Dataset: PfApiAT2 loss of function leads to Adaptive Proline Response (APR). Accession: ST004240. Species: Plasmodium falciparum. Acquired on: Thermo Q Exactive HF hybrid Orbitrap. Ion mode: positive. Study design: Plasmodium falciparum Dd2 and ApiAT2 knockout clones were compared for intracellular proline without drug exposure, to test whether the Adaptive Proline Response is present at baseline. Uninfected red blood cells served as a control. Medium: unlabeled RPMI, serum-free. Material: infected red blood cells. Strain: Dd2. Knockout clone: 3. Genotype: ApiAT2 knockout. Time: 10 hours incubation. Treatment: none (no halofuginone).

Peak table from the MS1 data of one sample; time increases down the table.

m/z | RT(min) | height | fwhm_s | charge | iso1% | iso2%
186.213 | 4.35 | 1.4e6 | 13 | - | - | -
136.062 | 4.35 | 4.5e5 | 9 | - | - | -
89.060 | 4.35 | 3.7e5 | 10 | - | - | -
217.104 | 4.36 | 8.3e5 | 13 | - | - | -
299.100 | 4.36 | 5.9e5 | 10 | - | - | -
196.126 | 4.36 | 5.0e5 | 13 | - | - | -
713.065 | 4.36 | 3.4e5 | 8 | - | - | -
617.178 | 4.37 | 2.7e6 | 19 | 1 | 23 | 5
670.182 | 4.37 | 7.2e5 | 15 | - | - | -
187.219 | 4.37 | 6.8e5 | 2 | - | - | -
353.047 | 4.37 | 3.4e5 | 9 | - | - | -
83.576 | 4.37 | 3.8e5 | 22 | - | - | -
499.056 | 4.37 | 2.7e5 | 3 | - | - | -
339.118 | 4.39 | 3.1e5 | 4 | - | - | -
108.081 | 4.39 | 3.5e6 | 4 | - | - | -
107.070 | 4.39 | 3.3e5 | 76 | - | - | -
234.221 | 4.39 | 3.1e5 | 3 | - | - | -
653.142 | 4.41 | 3.4e5 | 2 | - | - | -
187.218 | 4.42 | 6.9e5 | 3 | - | - | -
108.081 | 4.43 | 3.5e6 | 1 | - | - | -
334.337 | 4.43 | 4.3e5 | 3 | - | - | -
146.980 | 4.43 | 3.6e5 | 10 | - | - | -
124.087 | 4.44 | 3.0e6 | 2 | - | - | -
83.576 | 4.44 | 4.6e5 | 3 | - | - | -
89.060 | 4.44 | 2.8e5 | 9 | - | - | -
214.085 | 4.44 | 5.6e5 | 3 | - | - | -
124.087 | 4.45 | 3.0e6 | 3 | - | - | -
108.081 | 4.45 | 3.7e6 | 2 | - | - | -
160.023 | 4.46 | 3.4e5 | 83 | - | - | -
214.081 | 4.46 | 2.9e5 | 11 | - | - | -
83.576 | 4.47 | 5.7e5 | 3 | - | - | -
550.628 | 4.47 | 3.3e5 | 10 | - | - | -
187.219 | 4.47 | 9.2e5 | 6 | - | - | -
186.213 | 4.48 | 1.9e6 | 10 | - | - | -
108.081 | 4.50 | 4.0e6 | 2 | - | - | -
152.107 | 4.51 | 3.6e5 | 7 | - | - | -
139.050 | 4.52 | 1.3e6 | 2 | - | - | -
187.220 | 4.52 | 7.2e5 | 3 | - | - | -
334.293 | 4.52 | 1.3e6 | 7 | - | - | -
330.086 | 4.52 | 3.7e5 | 12 | - | - | -
108.081 | 4.53 | 4.0e6 | 7 | - | - | -
83.576 | 4.53 | 6.4e5 | 3 | - | - | -
139.050 | 4.54 | 2.0e6 | 1 | - | - | -
141.000 | 4.54 | 1.9e6 | 164 | - | - | -
214.079 | 4.54 | 3.0e5 | 14 | - | - | -
178.159 | 4.55 | 2.7e5 | 5 | - | - | -
190.071 | 4.56 | 6.7e5 | 9 | - | - | -
184.073 | 4.56 | 3.2e5 | 3 | - | - | -
284.314 | 4.56 | 2.8e5 | 10 | - | - | -
139.050 | 4.56 | 2.2e6 | 2 | 1 | 9 | -
186.213 | 4.58 | 2.4e6 | 11 | - | - | -
214.100 | 4.59 | 2.8e5 | 8 | - | - | -
107.070 | 4.59 | 3.3e5 | 54 | - | - | -
220.081 | 4.59 | 3.1e5 | 8 | - | - | -
284.347 | 4.59 | 2.8e5 | 1 | - | - | -
172.060 | 4.60 | 3.2e5 | 9 | - | - | -
187.233 | 4.60 | 2.8e5 | 2 | - | - | -
187.218 | 4.61 | 1.2e6 | 5 | - | - | -
334.293 | 4.62 | 1.2e6 | 2 | - | - | -
104.107 | 4.62 | 4.3e5 | 2 | - | - | -
159.030 | 4.62 | 5.3e5 | 28 | - | - | -
284.314 | 4.62 | 2.7e5 | 2 | - | - | -
298.346 | 4.63 | 2.7e5 | 7 | - | - | -
599.502 | 4.64 | 6.2e5 | 3 | - | - | -
83.576 | 4.64 | 9.1e5 | 6 | - | - | -
362.341 | 4.64 | 8.0e5 | 6 | 1 | 23 | -
187.219 | 4.64 | 1.4e6 | 3 | - | - | -
332.330 | 4.64 | 6.7e5 | 6 | - | - | -
348.325 | 4.64 | 3.4e5 | 6 | - | - | -
192.174 | 4.65 | 3.0e5 | 13 | - | - | -
601.518 | 4.65 | 8.0e5 | 4 | 1 | 45 | -
603.533 | 4.65 | 6.2e5 | 6 | - | - | -
215.088 | 4.65 | 2.8e5 | 45 | - | - | -
270.315 | 4.66 | 5.1e5 | 9 | - | - | -
220.206 | 4.66 | 2.7e5 | 11 | - | - | -
212.074 | 4.66 | 2.7e5 | 31 | - | - | -
182.081 | 4.66 | 1.2e6 | 6 | 1 | 21 | -
83.576 | 4.66 | 9.8e5 | 2 | - | - | -
350.305 | 4.66 | 7.8e5 | 14 | - | - | -
286.273 | 4.67 | 3.0e5 | 9 | - | - | -
242.284 | 4.68 | 8.5e5 | 3 | - | - | -
234.221 | 4.68 | 3.9e5 | 10 | - | - | -
304.299 | 4.68 | 4.0e5 | 6 | - | - | -
337.320 | 4.69 | 8.3e5 | 10 | - | - | -
407.412 | 4.70 | 2.7e6 | 10 | 1 | 26 | 32
118.065 | 4.70 | 1.1e6 | 39 | - | - | -
377.145 | 4.70 | 8.2e5 | 8 | - | - | -
368.424 | 4.70 | 4.6e5 | 5 | 1 | 28 | -
448.050 | 4.70 | 3.9e5 | 2 | - | - | -
713.064 | 4.70 | 3.6e5 | 2 | - | - | -
715.061 | 4.70 | 3.2e5 | 6 | - | - | -
186.204 | 4.71 | 6.8e5 | 3 | - | - | -
670.181 | 4.71 | 6.1e5 | 2 | - | - | -
313.273 | 4.71 | 3.3e5 | 5 | - | - | -
614.179 | 4.71 | 3.3e5 | 3 | - | - | -
391.053 | 4.71 | 3.1e5 | 2 | - | - | -
359.305 | 4.71 | 2.8e5 | 3 | - | - | -
711.067 | 4.71 | 2.8e5 | 13 | - | - | -
330.300 | 4.72 | 9.4e5 | 5 | - | - | -
142.159 | 4.72 | 3.5e5 | 10 | - | - | -
